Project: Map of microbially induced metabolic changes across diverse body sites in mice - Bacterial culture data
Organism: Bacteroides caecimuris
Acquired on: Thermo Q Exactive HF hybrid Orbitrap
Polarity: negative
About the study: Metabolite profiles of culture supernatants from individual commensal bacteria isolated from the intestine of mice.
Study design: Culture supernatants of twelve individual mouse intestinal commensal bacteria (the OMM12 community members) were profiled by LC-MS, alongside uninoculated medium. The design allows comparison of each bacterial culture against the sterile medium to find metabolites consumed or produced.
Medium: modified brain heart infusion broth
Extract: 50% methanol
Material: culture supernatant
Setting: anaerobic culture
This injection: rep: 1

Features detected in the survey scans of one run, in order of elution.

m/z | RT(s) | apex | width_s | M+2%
157.869 | 396 | 1.6e4 | 13 | -
688.293 | 396 | 1.3e4 | 3 | -
112.977 | 397 | 2.5e4 | 5 | -
112.993 | 397 | 2.4e4 | 11 | -
130.957 | 397 | 1.0e5 | 32 | -
113.008 | 397 | 1.0e5 | 3 | -
102.948 | 397 | 9.7e4 | 3 | -
620.306 | 397 | 3.5e4 | 9 | -
482.051 | 397 | 2.4e4 | 13 | -
112.991 | 397 | 2.3e4 | 6 | -
113.011 | 397 | 2.2e4 | 3 | -
389.145 | 397 | 1.3e4 | 3 | -
159.869 | 398 | 7.3e4 | 13 | -
374.905 | 399 | 1.1e5 | 3 | -
224.802 | 399 | 1.1e5 | 13 | -
308.915 | 399 | 8.9e4 | 3 | -
390.879 | 399 | 6.0e4 | 3 | -
442.892 | 399 | 5.0e4 | 22 | -
316.873 | 399 | 3.4e4 | 3 | -
248.886 | 399 | 3.3e4 | 4 | -
226.801 | 399 | 3.1e4 | 14 | -
384.860 | 399 | 2.8e4 | 3 | -
256.901 | 399 | 2.7e4 | 3 | -
92.920 | 399 | 2.7e4 | 4 | -
338.865 | 399 | 2.2e4 | 3 | -
392.876 | 399 | 1.9e4 | 2 | -
228.798 | 399 | 1.4e4 | 10 | -
136.909 | 399 | 1.1e5 | 18 | -
183.847 | 399 | 7.6e4 | 2 | -
182.896 | 399 | 6.2e4 | 19 | -
92.911 | 399 | 4.5e4 | 2 | -
104.961 | 399 | 2.1e4 | 18 | -
310.776 | 399 | 1.4e4 | 13 | -
308.779 | 399 | 1.3e4 | 2 | -
92.911 | 400 | 1.1e5 | 5 | -
125.873 | 400 | 8.4e4 | 7 | -
94.907 | 400 | 7.1e4 | 5 | -
292.805 | 400 | 6.5e4 | 14 | -
127.870 | 400 | 6.5e4 | 7 | -
247.111 | 400 | 2.9e4 | 5 | -
161.849 | 400 | 2.6e4 | 5 | -
102.937 | 400 | 2.5e4 | 3 | -
267.847 | 400 | 1.7e4 | 2 | -
199.751 | 400 | 1.6e4 | 3 | -
288.767 | 400 | 1.1e5 | 8 | -
460.646 | 400 | 9.9e4 | 8 | -
458.649 | 400 | 9.1e4 | 9 | -
398.693 | 400 | 6.2e4 | 8 | -
360.703 | 400 | 5.6e4 | 7 | -
404.684 | 400 | 5.6e4 | 10 | -
474.622 | 400 | 5.1e4 | 6 | -
578.559 | 400 | 4.8e4 | 9 | -
435.991 | 400 | 4.6e4 | 12 | -
456.652 | 400 | 3.8e4 | 8 | -
534.578 | 400 | 3.8e4 | 8 | -
356.709 | 400 | 3.6e4 | 7 | -
420.658 | 400 | 3.0e4 | 7 | -
464.640 | 400 | 3.0e4 | 8 | -
522.598 | 400 | 2.9e4 | 8 | -
182.834 | 400 | 2.5e4 | 7 | -
348.723 | 400 | 2.3e4 | 7 | -
218.800 | 400 | 1.9e4 | 7 | -
286.139 | 400 | 1.7e4 | 4 | -
538.572 | 400 | 1.6e4 | 2 | -
492.593 | 400 | 1.4e4 | 7 | -
120.928 | 400 | 1.3e4 | 10 | -
260.814 | 400 | 1.3e4 | 3 | -
300.747 | 401 | 1.1e5 | 8 | -
378.033 | 401 | 8.7e4 | 13 | -
346.726 | 401 | 8.7e4 | 7 | -
170.854 | 401 | 7.0e4 | 7 | -
358.706 | 401 | 7.0e4 | 7 | -
446.669 | 401 | 5.8e4 | 8 | -
166.834 | 401 | 4.6e4 | 4 | -
112.897 | 401 | 4.5e4 | 9 | -
592.536 | 401 | 3.5e4 | 8 | -
594.534 | 401 | 2.9e4 | 7 | -
391.137 | 401 | 2.9e4 | 6 | -
304.741 | 401 | 2.3e4 | 10 | -
472.625 | 401 | 1.8e4 | 5 | -
596.531 | 401 | 1.8e4 | 7 | -
177.859 | 401 | 1.6e4 | 7 | -
550.552 | 401 | 1.6e4 | 7 | -
654.489 | 401 | 1.5e4 | 2 | -
422.655 | 401 | 1.5e4 | 5 | -
513.648 | 401 | 1.4e4 | 2 | -
553.905 | 401 | 1.4e4 | 10 | -
678.264 | 401 | 1.3e4 | 4 | -
434.635 | 401 | 1.2e4 | 7 | -
400.690 | 402 | 1.2e5 | 9 | -
330.752 | 402 | 1.2e5 | 9 | -
340.735 | 402 | 1.1e5 | 8 | -
442.675 | 402 | 8.1e4 | 8 | -
302.744 | 402 | 6.3e4 | 8 | -
462.643 | 402 | 6.2e4 | 8 | -
520.601 | 402 | 5.6e4 | 9 | -
476.619 | 402 | 5.1e4 | 8 | -
418.661 | 402 | 5.1e4 | 8 | -
416.664 | 402 | 5.0e4 | 8 | -
136.861 | 402 | 5.0e4 | 10 | -
221.902 | 402 | 4.7e4 | 10 | -
156.877 | 402 | 4.0e4 | 10 | -
532.581 | 402 | 3.7e4 | 7 | -
440.678 | 402 | 2.9e4 | 10 | -
184.831 | 402 | 2.9e4 | 5 | -
562.586 | 402 | 2.8e4 | 10 | -
390.708 | 402 | 2.7e4 | 7 | -
506.624 | 402 | 2.6e4 | 9 | -
230.809 | 402 | 2.5e4 | 9 | -
336.713 | 402 | 2.4e4 | 7 | -
414.667 | 402 | 2.1e4 | 8 | -
634.521 | 402 | 2.0e4 | 8 | -
211.873 | 402 | 1.9e4 | 7 | -
636.518 | 402 | 1.9e4 | 8 | -
480.614 | 402 | 1.7e4 | 5 | -
180.859 | 402 | 1.6e4 | 9 | -
497.675 | 402 | 1.6e4 | 3 | -
199.856 | 402 | 1.6e4 | 5 | -
432.638 | 402 | 1.5e4 | 5 | -
174.860 | 402 | 1.5e4 | 7 | -
453.962 | 402 | 1.4e4 | 9 | -
511.920 | 402 | 1.4e4 | 5 | -
182.861 | 402 | 1.3e4 | 3 | -
393.134 | 402 | 1.3e4 | 2 | -
374.680 | 402 | 1.3e4 | 5 | -
316.721 | 402 | 1.3e4 | 4 | -
170.855 | 402 | 1.2e4 | 8 | -
650.495 | 402 | 1.2e4 | 5 | -
402.687 | 402 | 1.2e5 | 8 | -
228.812 | 402 | 9.6e4 | 9 | -
444.672 | 402 | 8.9e4 | 9 | -
518.604 | 402 | 8.7e4 | 9 | -
214.835 | 402 | 7.9e4 | 9 | -
388.710 | 402 | 7.7e4 | 8 | -
120.927 | 402 | 6.8e4 | 17 | -
298.750 | 402 | 6.7e4 | 8 | -
82.972 | 402 | 4.6e4 | 10 | -
274.791 | 402 | 4.5e4 | 9 | -
332.749 | 402 | 3.8e4 | 8 | -
574.565 | 402 | 3.7e4 | 8 | -
242.789 | 402 | 2.7e4 | 9 | -
164.874 | 402 | 2.6e4 | 4 | -
406.681 | 402 | 2.5e4 | 7 | -
580.557 | 402 | 2.5e4 | 8 | -
220.797 | 402 | 2.4e4 | 7 | -
138.906 | 402 | 2.4e4 | 18 | -
138.859 | 402 | 2.2e4 | 6 | -
448.666 | 402 | 1.9e4 | 9 | -
159.844 | 402 | 1.7e4 | 9 | -
222.794 | 402 | 1.4e4 | 6 | -
439.716 | 402 | 1.3e4 | 4 | -
177.912 | 402 | 1.3e4 | 10 | -
112.896 | 403 | 1.1e5 | 10 | -
502.630 | 403 | 6.6e4 | 10 | -
217.029 | 403 | 6.3e4 | 7 | -
382.719 | 403 | 5.9e4 | 10 | -
380.030 | 403 | 5.6e4 | 13 | -
576.562 | 403 | 5.5e4 | 8 | -
560.588 | 403 | 3.8e4 | 9 | -
478.617 | 403 | 3.1e4 | 7 | -
355.161 | 403 | 3.0e4 | 5 | -
514.610 | 403 | 2.1e4 | 8 | -
498.636 | 403 | 2.0e4 | 10 | -
497.943 | 403 | 1.6e4 | 9 | -
632.524 | 403 | 1.5e4 | 5 | -
213.870 | 403 | 1.5e4 | 2 | -
516.607 | 403 | 5.9e4 | 8 | -
504.627 | 403 | 5.4e4 | 8 | -
334.790 | 403 | 5.1e4 | 14 | -
437.988 | 403 | 4.6e4 | 10 | -
500.633 | 403 | 4.6e4 | 9 | -
394.745 | 403 | 3.8e4 | 12 | -
354.758 | 403 | 3.5e4 | 12 | -
536.575 | 403 | 2.7e4 | 8 | -
362.700 | 403 | 2.6e4 | 7 | -
558.591 | 403 | 2.5e4 | 10 | -
412.716 | 403 | 2.4e4 | 12 | -
240.792 | 403 | 2.1e4 | 8 | -
340.781 | 403 | 2.0e4 | 12 | -
290.016 | 403 | 2.0e4 | 7 | -
590.539 | 403 | 2.0e4 | 8 | -
493.950 | 403 | 2.0e4 | 12 | -
368.734 | 403 | 1.5e4 | 12 | -
222.029 | 404 | 1.2e5 | 5 | -
80.974 | 404 | 1.1e5 | 9 | -
92.911 | 404 | 8.9e4 | 4 | -
160.880 | 404 | 5.8e4 | 5 | -
377.040 | 404 | 4.5e4 | 5 | -
356.181 | 404 | 4.0e4 | 10 | -
350.763 | 404 | 3.3e4 | 12 | -
434.998 | 404 | 2.7e4 | 5 | -
521.184 | 404 | 2.7e4 | 4 | -
379.037 | 404 | 2.4e4 | 7 | -
200.047 | 404 | 2.3e4 | 4 | -
436.995 | 404 | 2.1e4 | 6 | -
470.674 | 404 | 2.1e4 | 10 | -
564.582 | 404 | 2.0e4 | 8 | -
92.935 | 404 | 1.9e4 | 8 | -
217.864 | 404 | 1.9e4 | 5 | -
164.875 | 404 | 1.7e4 | 6 | -
197.859 | 404 | 1.7e4 | 4 | -
92.923 | 404 | 1.5e4 | 6 | -
165.018 | 404 | 1.4e4 | 6 | -
608.510 | 404 | 1.3e4 | 7 | -
195.861 | 404 | 1.3e4 | 3 | -
94.917 | 404 | 1.3e4 | 12 | -
92.944 | 405 | 1.1e5 | 7 | -
289.943 | 405 | 9.4e4 | 5 | -
319.081 | 405 | 9.4e4 | 7 | 49
94.942 | 405 | 6.5e4 | 6 | -
94.908 | 405 | 5.9e4 | 9 | -
291.940 | 405 | 5.3e4 | 5 | -
160.804 | 405 | 5.2e4 | 6 | -
162.800 | 405 | 4.9e4 | 6 | -
297.100 | 405 | 4.6e4 | 5 | -
299.972 | 405 | 3.7e4 | 4 | -
224.026 | 405 | 3.3e4 | 4 | -
495.947 | 405 | 3.1e4 | 10 | -
215.867 | 405 | 3.1e4 | 9 | -
310.000 | 405 | 2.8e4 | 5 | -
248.032 | 405 | 2.6e4 | 5 | -
326.909 | 405 | 2.6e4 | 4 | -
410.719 | 405 | 2.5e4 | 12 | -
299.097 | 405 | 2.1e4 | 5 | -
429.197 | 405 | 2.0e4 | 4 | -
202.127 | 405 | 1.7e4 | 6 | -
439.985 | 405 | 1.7e4 | 13 | -
164.796 | 405 | 1.6e4 | 9 | -
382.027 | 405 | 1.4e4 | 11 | -
279.987 | 405 | 1.3e4 | 5 | -
301.969 | 405 | 1.3e4 | 5 | -
263.115 | 405 | 1.3e4 | 8 | -
324.911 | 405 | 3.0e4 | 4 | -
335.055 | 405 | 1.8e4 | 5 | -
456.698 | 405 | 1.6e4 | 9 | -
290.765 | 405 | 1.6e4 | 8 | -
358.003 | 405 | 1.6e4 | 9 | -
398.739 | 405 | 1.6e4 | 10 | -
397.244 | 405 | 1.5e4 | 23 | -
300.045 | 406 | 4.3e4 | 7 | -
147.044 | 406 | 2.3e4 | 5 | -
387.069 | 406 | 1.4e4 | 11 | -
94.942 | 407 | 5.3e4 | 4 | -
160.879 | 407 | 4.7e4 | 3 | -
162.877 | 407 | 4.4e4 | 4 | -
94.907 | 407 | 4.0e4 | 7 | -
162.799 | 407 | 3.5e4 | 4 | -
296.064 | 407 | 3.2e4 | 5 | -
204.042 | 407 | 2.9e4 | 6 | -
452.704 | 407 | 2.7e4 | 9 | -
454.701 | 407 | 2.5e4 | 10 | -
341.145 | 407 | 1.8e4 | 4 | -
408.722 | 407 | 1.6e4 | 8 | -
450.706 | 407 | 1.4e4 | 9 | -
279.108 | 407 | 8.9e4 | 5 | -
336.787 | 407 | 8.3e4 | 13 | -
92.944 | 407 | 7.8e4 | 6 | -
300.119 | 407 | 6.1e4 | 5 | -
338.784 | 407 | 4.9e4 | 13 | -
234.847 | 407 | 4.8e4 | 14 | -
236.844 | 407 | 4.7e4 | 14 | -
396.742 | 407 | 3.5e4 | 10 | -
336.095 | 407 | 2.4e4 | 3 | -
633.322 | 407 | 2.2e4 | 9 | -
468.677 | 407 | 1.9e4 | 12 | -
238.841 | 407 | 1.4e4 | 14 | -
352.761 | 408 | 4.0e4 | 13 | -
84.009 | 408 | 3.1e4 | 11 | -
392.748 | 408 | 1.7e4 | 9 | -
489.270 | 408 | 1.4e4 | 6 | -
294.802 | 408 | 8.4e4 | 14 | -
296.799 | 408 | 4.0e4 | 14 | -
330.202 | 408 | 3.2e4 | 6 | -
292.924 | 408 | 1.9e4 | 3 | -
102.976 | 408 | 1.8e4 | 8 | -
366.178 | 408 | 1.8e4 | 5 | -
462.732 | 408 | 1.4e4 | 7 | -
280.825 | 409 | 1.1e5 | 14 | -
315.035 | 409 | 9.2e4 | 5 | 29
235.108 | 409 | 2.8e4 | 5 | -
404.774 | 409 | 2.5e4 | 8 | -
282.822 | 409 | 2.5e4 | 15 | -
290.927 | 409 | 2.4e4 | 3 | -
430.776 | 409 | 2.1e4 | 6 | -
174.864 | 409 | 1.9e4 | 11 | -
164.909 | 409 | 1.7e4 | 11 | -
406.771 | 409 | 1.6e4 | 9 | -
372.993 | 409 | 1.6e4 | 4 | -
455.189 | 409 | 1.3e4 | 4 | -
162.912 | 410 | 1.1e5 | 16 | -
128.877 | 410 | 9.4e4 | 9 | -
417.216 | 410 | 7.3e4 | 5 | -
304.831 | 410 | 6.3e4 | 8 | -
222.867 | 410 | 6.3e4 | 15 | -
337.017 | 410 | 4.4e4 | 6 | -
344.818 | 410 | 4.0e4 | 11 | -
453.192 | 410 | 3.7e4 | 4 | -
113.008 | 410 | 3.6e4 | 4 | -
348.812 | 410 | 2.9e4 | 8 | -
279.058 | 410 | 2.7e4 | 8 | -
325.064 | 410 | 2.6e4 | 8 | -
360.792 | 410 | 2.3e4 | 8 | -
394.975 | 410 | 1.8e4 | 5 | -
464.729 | 410 | 1.7e4 | 6 | -
420.748 | 410 | 1.6e4 | 10 | -
347.046 | 410 | 1.6e4 | 8 | -
418.751 | 410 | 1.3e4 | 8 | -
287.094 | 410 | 1.3e4 | 11 | -
396.972 | 410 | 1.3e4 | 4 | -
478.706 | 410 | 1.2e4 | 6 | -
172.867 | 410 | 1.2e5 | 16 | -
257.956 | 410 | 1.0e5 | 3 | -
346.815 | 410 | 5.5e4 | 8 | -
362.789 | 410 | 2.9e4 | 8 | -
232.896 | 410 | 2.7e4 | 11 | -
416.800 | 410 | 1.5e4 | 7 | -
364.786 | 410 | 1.4e4 | 8 | -
216.035 | 410 | 1.4e4 | 12 | -
188.045 | 411 | 1.0e5 | 4 | -
354.847 | 411 | 7.2e4 | 8 | -
356.844 | 411 | 7.0e4 | 7 | -
290.854 | 411 | 6.7e4 | 8 | -
112.962 | 411 | 5.1e4 | 6 | -
285.097 | 411 | 4.4e4 | 13 | -
372.818 | 411 | 3.0e4 | 8 | -
414.803 | 411 | 3.0e4 | 7 | -
190.042 | 411 | 2.7e4 | 4 | -
358.841 | 411 | 2.3e4 | 8 | -
119.946 | 411 | 2.2e4 | 16 | -
186.917 | 411 | 2.1e4 | 15 | -
441.186 | 411 | 2.0e4 | 4 | -
402.777 | 411 | 1.8e4 | 8 | -
438.808 | 411 | 1.8e4 | 8 | -
556.311 | 411 | 1.7e4 | 15 | -
482.790 | 411 | 1.5e4 | 6 | -
428.779 | 411 | 1.5e4 | 8 | -
328.837 | 411 | 1.3e4 | 7 | -
364.197 | 412 | 7.6e4 | 3 | -
146.982 | 412 | 4.3e4 | 10 | -
293.149 | 412 | 3.3e4 | 6 | -
242.100 | 412 | 2.8e4 | 3 | -
179.055 | 412 | 2.6e4 | 6 | -
318.119 | 412 | 2.5e4 | 2 | -
412.806 | 412 | 2.4e4 | 8 | -
170.079 | 412 | 2.3e4 | 3 | -
306.828 | 412 | 2.1e4 | 8 | -
440.805 | 412 | 2.0e4 | 7 | -
148.979 | 412 | 1.6e4 | 10 | -
323.135 | 412 | 1.5e4 | 3 | -
451.215 | 412 | 1.5e4 | 5 | -
472.761 | 412 | 1.4e4 | 7 | -
329.110 | 412 | 5.1e4 | 17 | -
388.062 | 412 | 4.8e4 | 15 | 39
424.831 | 412 | 2.9e4 | 7 | -
370.821 | 412 | 2.7e4 | 8 | -
492.819 | 412 | 2.0e4 | 5 | -
92.920 | 412 | 1.8e4 | 14 | -
488.735 | 412 | 1.3e4 | 6 | -
247.111 | 412 | 1.2e4 | 8 | -
312.863 | 413 | 8.2e4 | 8 | -
366.873 | 413 | 7.1e4 | 8 | -
155.009 | 413 | 6.0e4 | 3 | -
111.020 | 413 | 5.6e4 | 4 | -
314.860 | 413 | 5.1e4 | 9 | -
459.226 | 413 | 4.1e4 | 9 | -
422.834 | 413 | 3.6e4 | 6 | -
157.870 | 413 | 3.5e4 | 4 | -
286.176 | 413 | 3.0e4 | 7 | -
300.883 | 413 | 2.8e4 | 8 | -
586.239 | 413 | 2.1e4 | 8 | -
490.821 | 413 | 1.7e4 | 7 | -
150.055 | 413 | 1.7e4 | 24 | -
336.166 | 413 | 1.5e4 | 5 | -
374.831 | 413 | 1.5e4 | 6 | -
518.821 | 413 | 1.3e4 | 6 | -
181.071 | 413 | 1.3e4 | 6 | -
364.876 | 414 | 9.9e4 | 7 | -
380.850 | 414 | 4.6e4 | 7 | -
324.888 | 414 | 4.1e4 | 9 | -
316.873 | 414 | 3.8e4 | 9 | -
248.886 | 414 | 3.0e4 | 12 | -
169.069 | 414 | 2.7e4 | 21 | -
456.049 | 414 | 2.3e4 | 7 | -
508.792 | 414 | 1.7e4 | 6 | -
506.795 | 414 | 1.5e4 | 6 | -
254.904 | 414 | 1.1e5 | 10 | -
112.963 | 414 | 1.1e5 | 3 | -
432.863 | 414 | 5.2e4 | 7 | -
434.860 | 414 | 3.7e4 | 6 | -
448.837 | 414 | 3.3e4 | 7 | -
384.860 | 414 | 3.0e4 | 9 | -
256.901 | 414 | 2.7e4 | 10 | -
382.847 | 414 | 2.7e4 | 8 | -
500.850 | 414 | 2.5e4 | 7 | -
229.155 | 414 | 2.2e4 | 13 | -
450.834 | 414 | 2.0e4 | 7 | -
516.824 | 414 | 1.9e4 | 5 | -
502.847 | 414 | 1.8e4 | 6 | -
568.837 | 414 | 1.6e4 | 5 | -
353.084 | 414 | 1.4e4 | 8 | -
